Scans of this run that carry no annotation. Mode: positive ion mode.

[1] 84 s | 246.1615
	85.026 100
	91.052 5
	109.022 4
	117.057 5
	118.061 42
	119.065 7
	142.060 14
	143.067 16
	144.075 35
	144.096 10
	145.079 4
	146.055 99
	147.058 9
	170.055 13
	187.089 9
	188.064 33
	189.068 6
	246.160 8

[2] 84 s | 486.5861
	105.030 100
	180.060 38
	180.081 31
	254.022 20
	305.097 10
	307.067 12
	307.105 12
	308.111 24
	309.093 11
	309.122 37
	311.106 10
	312.042 12
	339.081 9
	367.002 12
	453.017 37
	454.011 9
	471.025 55
	472.031 15

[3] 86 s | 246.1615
	84.079 4
	85.026 100
	86.028 4
	109.025 5
	117.065 5
	118.060 28
	142.061 5
	143.067 9
	144.076 23
	144.095 12
	145.077 3
	146.055 69
	147.059 7
	170.054 8
	187.089 8
	188.064 25
	189.067 5
	246.163 6

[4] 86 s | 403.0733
	105.030 16
	110.066 4
	147.041 4
	163.073 4
	202.038 8
	210.040 4
	214.031 7
	222.090 6
	223.049 8
	223.086 21
	224.021 100
	224.083 8
	225.026 5
	225.066 15
	225.103 11
	227.081 8
	227.130 7
	228.048 4

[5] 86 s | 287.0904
	84.041 6
	85.063 9
	95.084 6
	105.030 100
	106.034 7
	130.045 17
	162.019 6
	174.016 17
	180.027 13
	180.058 7
	192.026 50
	193.031 6
	210.036 70
	211.040 6
	228.046 48
	236.014 12
	254.025 19
	287.090 14

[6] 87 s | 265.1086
	83.058 3
	84.042 35
	91.051 33
	92.055 3
	105.029 2
	120.077 2
	129.061 4
	130.045 100
	131.049 5
	136.071 13
	147.071 8
	180.055 2
	192.026 2
	196.048 3
	198.042 4
	210.036 4
	228.044 3

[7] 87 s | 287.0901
	84.042 15
	85.062 9
	105.030 100
	130.045 21
	151.041 10
	152.027 8
	162.016 8
	169.051 7
	174.016 18
	180.026 10
	180.056 8
	192.026 48
	210.036 67
	228.046 45
	236.015 9
	254.023 17
	270.065 7
	287.089 39

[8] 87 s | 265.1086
	83.058 3
	84.042 33
	91.051 36
	92.054 3
	101.068 2
	129.061 3
	130.045 100
	131.049 4
	136.071 11
	147.071 8

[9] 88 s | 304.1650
	81.068 10
	85.026 100
	95.083 12
	97.062 18
	125.055 61
	126.057 9
	143.065 42
	144.097 20
	174.016 10
	192.026 13
	210.037 26
	225.106 8
	227.080 8
	228.045 13
	245.091 10
	254.024 15
	302.184 18
	304.164 34

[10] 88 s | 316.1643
	81.068 16
	85.026 100
	105.030 58
	109.060 29
	137.054 42
	144.096 20
	149.054 70
	150.056 15
	153.085 19
	155.065 19
	192.026 19
	210.036 52
	228.047 30
	239.085 17
	254.024 16
	274.024 23
	314.186 28
	316.165 32

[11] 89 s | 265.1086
	83.058 3
	84.042 40
	91.051 41
	92.054 3
	101.067 2
	129.061 4
	130.045 100
	131.048 5
	136.071 12
	147.071 7

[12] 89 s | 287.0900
	84.041 9
	85.062 9
	105.029 60
	123.048 19
	130.044 18
	151.042 25
	152.026 16
	162.018 7
	169.052 15
	174.016 14
	192.026 37
	210.036 50
	228.045 27
	236.014 7
	242.071 11
	254.023 16
	270.062 20
	287.090 100

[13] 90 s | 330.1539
	84.042 11
	86.095 13
	97.988 12
	105.030 100
	106.035 9
	115.998 7
	142.012 9
	149.054 97
	160.023 7
	188.031 7
	192.027 8
	197.122 16
	206.042 8
	236.052 12
	259.065 27
	260.051 8
	277.076 47
	278.077 9

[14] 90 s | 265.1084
	83.058 3
	84.042 42
	91.051 41
	92.054 3
	101.067 3
	102.051 2
	129.061 5
	130.045 100
	131.048 4
	136.071 13
	147.071 7

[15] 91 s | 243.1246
	84.042 49
	85.026 53
	91.051 5
	96.048 4
	97.987 4
	105.030 57
	106.033 49
	107.036 4
	115.997 4
	130.045 100
	131.048 7
	134.092 4
	142.012 4
	144.096 4
	147.071 13
	160.023 4
	181.062 4
	187.090 4

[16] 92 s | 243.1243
	69.069 5
	83.056 4
	84.042 52
	85.026 54
	91.050 4
	95.046 5
	97.988 6
	105.030 63
	106.033 59
	114.089 5
	115.997 4
	129.061 7
	130.045 100
	131.047 6
	134.091 4
	144.095 4
	147.070 13
	236.049 4

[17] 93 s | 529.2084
	84.042 3
	91.051 4
	101.067 2
	129.061 13
	130.045 100
	131.048 5
	136.070 13
	147.071 20
	169.052 2
	219.104 3
	247.098 7
	248.082 12
	265.107 99
	266.110 14
	270.064 2
	287.089 31
	288.093 4
	352.134 3

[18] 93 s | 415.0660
	84.041 10
	91.052 23
	105.029 13
	130.045 81
	136.056 40
	147.070 14
	160.020 8
	162.036 22
	192.027 15
	206.039 11
	210.035 18
	237.063 20
	239.079 16
	254.024 15
	259.066 45
	277.076 100
	278.078 10
	281.088 11

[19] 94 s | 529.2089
	84.042 4
	91.051 4
	101.067 2
	129.061 14
	130.045 100
	131.048 6
	136.070 13
	147.071 19
	219.105 4
	247.098 6
	248.082 13
	249.085 2
	265.108 99
	266.111 17
	287.090 32
	288.092 5
	352.136 3

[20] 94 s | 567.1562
	130.044 14
	259.065 56
	260.068 8
	265.110 13
	277.075 100
	278.078 14
	281.062 10
	287.091 24
	295.088 9
	301.124 10
	303.060 59
	304.068 10
	305.063 9
	312.059 42
	321.063 13
	344.117 19
	386.084 9
	567.156 11

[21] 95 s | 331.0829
	86.094 6
	97.988 11
	105.030 100
	106.032 5
	115.997 8
	142.012 8
	149.054 65
	150.057 7
	192.025 7
	206.041 11
	210.037 9
	218.041 9
	224.051 8
	236.051 12
	259.065 30
	260.051 5
	277.076 41
	278.069 5

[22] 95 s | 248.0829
	84.042 47
	85.026 100
	86.031 7
	91.051 69
	92.053 9
	118.061 14
	122.023 9
	129.063 8
	130.045 51
	136.071 37
	144.074 9
	144.096 9
	146.055 26
	180.052 10
	186.098 7
	187.087 11
	188.065 12
	246.158 9

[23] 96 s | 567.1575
	130.045 11
	259.067 44
	260.065 7
	265.110 10
	277.076 100
	278.077 16
	281.062 11
	287.091 23
	294.047 6
	295.087 10
	303.060 57
	304.066 9
	305.065 6
	312.060 32
	344.115 10
	383.069 7
	386.090 6
	567.154 10

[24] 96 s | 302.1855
	81.068 21
	85.026 100
	95.083 20
	105.028 11
	123.076 14
	130.045 17
	141.086 10
	144.097 25
	174.016 15
	192.027 23
	210.037 41
	225.102 21
	228.046 18
	254.024 12
	259.065 13
	274.020 15
	277.076 14
	302.186 70

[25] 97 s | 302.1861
	81.069 31
	85.026 100
	95.083 31
	105.030 22
	123.076 14
	130.045 10
	141.084 8
	144.097 20
	174.016 12
	192.026 12
	210.036 33
	225.103 17
	228.046 20
	236.015 7
	254.025 13
	274.024 10
	277.074 16
	302.185 53

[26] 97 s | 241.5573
	77.037 4
	84.042 7
	85.026 10
	95.046 6
	97.988 2
	105.030 100
	106.034 9
	130.046 15
	180.060 4
	236.049 2

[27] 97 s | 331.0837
	97.989 13
	105.030 100
	106.034 7
	115.997 9
	134.009 6
	142.012 7
	149.054 65
	160.023 8
	180.061 6
	192.027 6
	206.043 10
	210.036 8
	218.041 9
	236.051 15
	259.066 25
	260.052 9
	277.077 41
	278.065 7

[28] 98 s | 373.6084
	91.052 64
	105.030 35
	130.046 29
	147.072 16
	149.055 32
	192.071 12
	196.087 12
	197.120 25
	203.028 23
	206.040 11
	221.035 23
	225.063 11
	236.049 12
	259.068 58
	260.052 15
	277.077 100
	278.079 13
	284.083 18

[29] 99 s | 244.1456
	69.068 2
	83.047 5
	84.042 19
	85.026 100
	86.029 4
	91.052 3
	97.988 2
	101.057 3
	105.031 8
	129.065 2
	130.045 35
	131.048 2
	144.096 9
	147.071 4
	185.074 7
	244.146 2

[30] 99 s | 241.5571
	77.037 4
	84.042 7
	85.026 17
	95.046 5
	105.030 100
	106.034 10
	130.045 18
	180.059 4
	236.049 2

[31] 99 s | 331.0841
	97.988 11
	105.030 100
	106.034 7
	115.998 6
	134.007 7
	142.011 6
	149.055 62
	150.058 8
	192.025 7
	206.041 15
	210.035 5
	218.040 8
	224.053 6
	236.052 15
	259.065 28
	260.053 9
	277.076 47
	278.078 9

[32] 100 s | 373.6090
	91.052 67
	105.030 25
	130.046 36
	147.070 18
	149.054 42
	160.022 12
	185.014 10
	196.088 12
	197.122 24
	203.028 22
	206.042 13
	210.037 10
	221.037 23
	259.066 49
	260.054 14
	277.077 100
	278.077 14
	284.082 17

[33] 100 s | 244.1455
	69.069 2
	83.048 5
	84.042 21
	85.026 100
	86.027 2
	91.051 3
	97.988 2
	101.056 4
	105.030 8
	106.033 3
	129.061 3
	130.045 39
	131.048 3
	142.014 3
	144.097 7
	147.071 4
	160.023 3
	185.075 9

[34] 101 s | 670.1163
	259.066 55
	260.066 8
	265.107 5
	277.076 100
	278.078 12
	287.090 15
	295.087 6
	303.056 13
	309.073 13
	312.060 9
	321.064 33
	339.075 36
	340.080 6
	482.109 7
	485.343 7
	491.064 34
	492.068 7
	509.073 28

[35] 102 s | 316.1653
	81.068 17
	85.026 100
	91.051 31
	105.031 50
	109.060 38
	122.056 17
	137.055 39
	144.097 17
	149.055 86
	155.065 37
	192.028 19
	210.036 24
	211.088 15
	228.046 16
	259.066 15
	274.023 39
	277.076 34
	316.165 51

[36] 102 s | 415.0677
	84.043 10
	91.051 26
	130.045 68
	136.057 63
	147.071 11
	160.023 12
	162.036 40
	192.024 13
	210.037 15
	221.037 9
	237.063 14
	239.080 14
	254.025 9
	259.066 40
	260.070 13
	277.075 100
	278.079 15
	281.090 19

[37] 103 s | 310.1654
	84.041 11
	91.052 18
	130.045 100
	136.071 14
	147.070 22
	163.001 12
	181.012 28
	184.001 13
	192.024 11
	195.064 12
	196.125 12
	199.021 35
	201.032 10
	217.031 23
	228.048 12
	238.068 13
	241.088 13
	242.068 11

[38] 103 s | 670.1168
	130.045 7
	259.067 57
	260.060 8
	265.109 6
	277.076 100
	278.077 15
	287.090 19
	295.084 8
	303.057 12
	309.072 10
	312.060 14
	321.066 32
	339.076 41
	482.107 8
	491.063 31
	492.068 10
	509.073 28
	510.076 8

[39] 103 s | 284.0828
	91.052 100
	97.988 17
	124.003 20
	130.045 21
	142.012 32
	151.042 25
	160.021 30
	181.010 13
	195.065 17
	199.019 14
	203.025 14
	206.041 15
	221.038 19
	236.054 19
	259.066 32
	260.053 13
	270.068 15
	277.077 50

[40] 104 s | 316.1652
	81.068 11
	85.026 100
	91.052 40
	105.030 24
	109.061 31
	127.071 12
	137.055 45
	144.096 21
	149.055 45
	155.065 38
	160.022 9
	203.028 11
	221.037 10
	239.083 10
	259.068 22
	274.027 13
	277.076 34
	316.164 48

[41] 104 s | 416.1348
	84.042 16
	91.052 23
	129.062 13
	130.045 86
	131.049 9
	136.057 21
	142.013 12
	147.071 18
	160.024 11
	162.036 12
	203.028 10
	210.036 13
	221.036 8
	236.049 8
	259.067 56
	260.068 10
	277.077 100
	278.080 19

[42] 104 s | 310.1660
	84.042 11
	91.051 20
	129.061 10
	130.046 100
	136.071 13
	147.071 11
	163.003 12
	165.988 9
	181.011 25
	183.999 13
	199.021 30
	200.027 9
	217.031 14
	224.052 9
	241.084 18
	242.067 10
	252.150 10
	265.086 13

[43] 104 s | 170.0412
	91.051 24
	96.039 4
	98.093 10
	105.030 11
	110.067 8
	124.003 5
	124.083 8
	125.091 4
	126.061 6
	138.062 100
	139.064 6
	139.998 4
	142.014 6
	152.077 9
	153.084 72
	154.087 8
	160.025 5
	168.106 26

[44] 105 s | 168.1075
	68.046 5
	82.064 4
	84.958 8
	96.040 9
	98.070 4
	98.094 17
	110.066 6
	113.055 4
	124.049 4
	124.083 5
	125.090 6
	126.062 12
	138.061 100
	139.064 5
	152.077 13
	153.084 92
	154.088 7
	168.108 39

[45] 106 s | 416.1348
	84.042 10
	91.052 25
	129.062 9
	130.045 91
	136.059 15
	142.013 8
	147.072 12
	160.024 10
	162.038 8
	192.027 8
	210.036 7
	225.063 7
	236.052 9
	259.067 58
	260.061 8
	277.077 100
	278.080 17
	284.084 8

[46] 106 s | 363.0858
	91.051 17
	97.987 27
	105.031 11
	115.998 22
	130.045 18
	134.008 15
	142.013 26
	171.069 9
	203.028 15
	206.042 18
	218.042 23
	224.053 12
	234.013 9
	236.052 39
	259.067 53
	260.054 17
	277.077 100
	278.065 16

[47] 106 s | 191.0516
	91.051 100
	92.055 8
	97.986 8
	109.990 5
	115.998 7
	120.075 11
	124.002 32
	139.997 11
	141.989 5
	142.013 48
	148.995 5
	157.023 6
	158.008 21
	160.023 33
	162.050 6
	176.015 6
	178.032 6
	185.017 9

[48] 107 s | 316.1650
	81.068 21
	85.026 100
	91.052 49
	109.061 44
	127.071 11
	130.044 9
	137.055 54
	142.011 11
	144.097 18
	149.055 29
	155.065 36
	160.024 9
	203.027 13
	221.038 12
	239.082 11
	259.068 25
	277.077 42
	316.166 41

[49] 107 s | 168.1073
	68.048 6
	82.063 2
	84.958 9
	96.041 8
	98.093 18
	108.079 3
	110.062 2
	113.054 4
	124.046 3
	124.084 4
	125.090 4
	126.061 11
	138.061 100
	139.063 4
	152.077 12
	153.084 76
	154.088 4
	168.107 26

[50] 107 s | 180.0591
	77.037 23
	91.052 62
	92.055 8
	95.047 22
	97.987 6
	105.031 100
	106.034 6
	115.997 3
	120.077 7
	122.079 5
	124.003 15
	137.102 9
	139.023 5
	142.013 28
	158.007 4
	160.023 16
	178.031 6
	178.067 4

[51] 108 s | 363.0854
	91.051 16
	97.989 22
	115.997 21
	134.006 8
	142.012 20
	160.022 13
	188.032 11
	192.025 14
	206.041 13
	210.037 15
	218.042 18
	224.054 9
	236.051 25
	259.067 53
	260.053 17
	277.076 100
	278.077 13
	295.086 10

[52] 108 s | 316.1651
	81.068 13
	85.026 100
	91.051 54
	109.061 35
	127.069 12
	130.046 11
	137.054 52
	144.097 18
	149.054 23
	155.065 28
	160.023 12
	203.027 17
	216.116 10
	221.036 15
	239.084 15
	259.067 25
	277.076 35
	316.165 41

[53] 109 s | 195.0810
	83.057 5
	91.052 85
	92.055 6
	97.986 8
	110.067 16
	115.999 5
	123.039 9
	124.000 12
	135.038 4
	138.061 100
	139.997 13
	142.012 32
	158.007 10
	160.023 27
	176.015 7
	178.117 11
	185.015 7
	195.080 24

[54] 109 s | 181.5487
	77.037 6
	79.052 5
	91.051 100
	92.054 6
	95.044 9
	97.989 6
	105.031 30
	106.036 4
	115.998 5
	120.077 6
	124.004 28
	137.102 4
	139.027 5
	139.998 5
	142.013 40
	158.007 7
	160.022 35
	178.031 13

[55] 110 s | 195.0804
	83.058 9
	91.051 72
	92.054 10
	110.067 16
	123.038 9
	124.003 14
	135.040 4
	138.061 100
	139.062 5
	139.997 7
	142.012 26
	158.009 9
	160.023 23
	176.017 4
	178.035 5
	178.116 7
	185.016 6
	195.081 35

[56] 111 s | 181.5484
	91.051 100
	95.045 6
	97.988 6
	105.036 21
	107.043 7
	115.999 6
	121.015 6
	124.004 27
	124.047 7
	139.022 5
	139.996 9
	142.012 52
	145.029 7
	146.008 6
	152.018 6
	158.005 8
	160.023 44
	178.033 10

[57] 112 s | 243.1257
	69.068 2
	83.058 3
	84.042 49
	85.026 24
	91.051 2
	101.068 3
	102.052 3
	114.087 3
	129.061 5
	130.045 100
	131.049 6
	142.012 5
	147.071 10
	160.023 4
	214.080 2

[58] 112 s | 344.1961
	85.026 100
	91.051 24
	105.030 14
	109.062 10
	144.097 30
	147.074 21
	163.071 10
	165.085 13
	181.012 12
	217.031 8
	221.038 9
	225.062 9
	259.069 20
	277.076 34
	280.991 8
	287.089 37
	342.226 11
	344.195 61

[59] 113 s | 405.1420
	84.043 14
	91.051 19
	97.988 10
	129.061 10
	130.045 100
	136.071 10
	142.014 8
	147.070 13
	160.022 15
	203.026 8
	236.052 8
	237.082 8
	255.093 21
	259.066 55
	260.064 9
	273.100 10
	277.077 89
	278.079 15

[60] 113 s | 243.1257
	69.069 3
	83.058 3
	84.042 54
	85.026 28
	101.068 2
	114.087 3
	129.061 6
	130.045 100
	131.048 5
	142.013 3
	147.071 8
	160.022 3

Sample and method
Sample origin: Homo sapiens
Acquired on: impact
Sample: clinical group: non-type 1 diabetes; material: Urine; method: C18 RP-UHPLC, positive mode, Bruker Maxis Impact
Data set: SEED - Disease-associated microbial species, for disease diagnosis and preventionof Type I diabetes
